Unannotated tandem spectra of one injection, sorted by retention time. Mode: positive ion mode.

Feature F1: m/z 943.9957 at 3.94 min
140.0636 0.066; 166.0638 0.070; 256.1764 0.071; 264.1105 0.062; 378.4440 0.101; 411.1797 0.057
413.2659 0.086; 431.1369 0.077; 576.2502 0.054; 578.7529 0.070; 602.3643 0.084; 742.3790 0.059
910.4861 0.059; 943.9973 1.000

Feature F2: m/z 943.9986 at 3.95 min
213.1093 0.153; 228.0914 0.123; 230.1558 0.127; 280.1048 0.104; 312.1516 0.093; 342.1783 0.090
399.1282 0.090; 447.1801 0.083; 507.0552 0.093; 538.2692 0.151; 629.8110 0.107; 640.3446 0.222
695.2643 0.081; 943.9954 1.000

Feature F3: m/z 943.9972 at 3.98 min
159.0562 0.104; 226.1130 0.121; 245.1154 0.096; 275.1847 0.203; 277.0868 0.107; 344.1915 0.173
349.9673 0.099; 411.9347 0.126; 598.3084 0.126; 780.8930 0.178; 822.1552 0.107; 836.4838 0.104
850.7808 0.148; 943.9855 1.000

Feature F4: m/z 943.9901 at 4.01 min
171.1134 0.058; 245.1107 0.082; 328.1681 0.061; 364.1857 0.061; 493.2401 0.057; 585.3372 0.057
625.2591 0.064; 665.1779 0.058; 701.2780 0.070; 703.9059 0.058; 752.3534 0.101; 883.4148 0.061
923.4757 0.067; 943.9933 1.000

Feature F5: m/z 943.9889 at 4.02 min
262.0964 0.145; 290.0196 0.088; 344.1758 0.080; 408.2189 0.120; 414.1421 0.126; 435.2264 0.111
436.1844 0.103; 512.2806 0.078; 552.2222 0.067; 583.3206 0.107; 657.9800 0.069; 844.0174 0.086
940.9743 0.092; 943.9985 1.000

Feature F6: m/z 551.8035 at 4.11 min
183.1476 0.330; 282.1399 0.301; 295.1560 0.295; 310.1438 0.457; 332.9747 0.376; 335.1682 0.358
381.2125 0.324; 410.2054 0.364; 445.2597 0.312; 449.2391 0.324; 473.2663 0.341; 481.2595 0.312
495.2578 1.000; 508.2805 0.642

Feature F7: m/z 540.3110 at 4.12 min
120.0790 0.348; 132.0997 0.957; 169.1356 0.269; 197.1257 0.453; 311.1457 0.247; 344.1886 0.233
376.2267 0.361; 395.2645 0.399; 409.2063 0.437; 410.2055 0.292; 473.2798 1.000; 474.2857 0.366
480.2836 0.235; 508.2793 0.567

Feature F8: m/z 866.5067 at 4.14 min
195.1107 0.056; 200.1304 0.042; 217.1327 0.075; 245.1266 0.119; 279.1691 0.058; 308.1956 0.047
342.1806 0.078; 360.1964 0.038; 376.2227 0.164; 473.2710 1.000; 474.2769 0.391; 475.2825 0.075
572.3413 0.089; 638.3359 0.058

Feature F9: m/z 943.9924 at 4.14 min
113.0561 0.121; 150.9696 0.142; 285.1234 0.090; 296.2095 0.098; 314.1799 0.117; 331.1456 0.096
469.1679 0.084; 592.1387 0.103; 696.8108 0.073; 725.2975 0.088; 840.4506 0.094; 897.5515 0.090
941.4608 0.077; 943.9866 1.000

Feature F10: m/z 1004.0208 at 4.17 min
173.0836 0.101; 181.8977 0.101; 212.1004 0.078; 217.0747 0.109; 233.1234 0.092; 244.9306 0.085
349.1354 0.083; 349.1889 0.072; 559.0730 0.091; 584.7977 0.069; 769.5802 0.083; 943.9970 1.000
944.9868 0.116; 991.5054 0.078

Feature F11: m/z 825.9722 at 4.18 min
203.0521 0.130; 210.9109 0.138; 218.0854 0.181; 247.9063 0.198; 261.9766 0.130; 263.9023 0.153
266.8783 0.141; 291.0887 0.127; 308.9613 0.184; 330.9961 0.184; 358.8911 0.164; 434.0742 0.130
435.2073 0.138; 825.9732 1.000

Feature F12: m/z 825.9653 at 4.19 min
173.1350 0.126; 306.1820 0.118; 337.8920 0.148; 344.1745 0.115; 347.2068 0.126; 358.8985 0.146
363.9477 0.134; 431.8921 0.146; 453.2480 0.168; 475.2781 0.148; 581.9257 0.134; 583.8455 0.132
693.9592 0.193; 825.9713 1.000

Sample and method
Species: Staphylococcus aureus
MS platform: maXis
Preparation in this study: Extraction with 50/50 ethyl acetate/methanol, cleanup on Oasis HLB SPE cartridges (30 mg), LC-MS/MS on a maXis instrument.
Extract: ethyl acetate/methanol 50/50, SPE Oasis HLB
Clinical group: atopic dermatitis
Material: bacterial isolate extract
Study: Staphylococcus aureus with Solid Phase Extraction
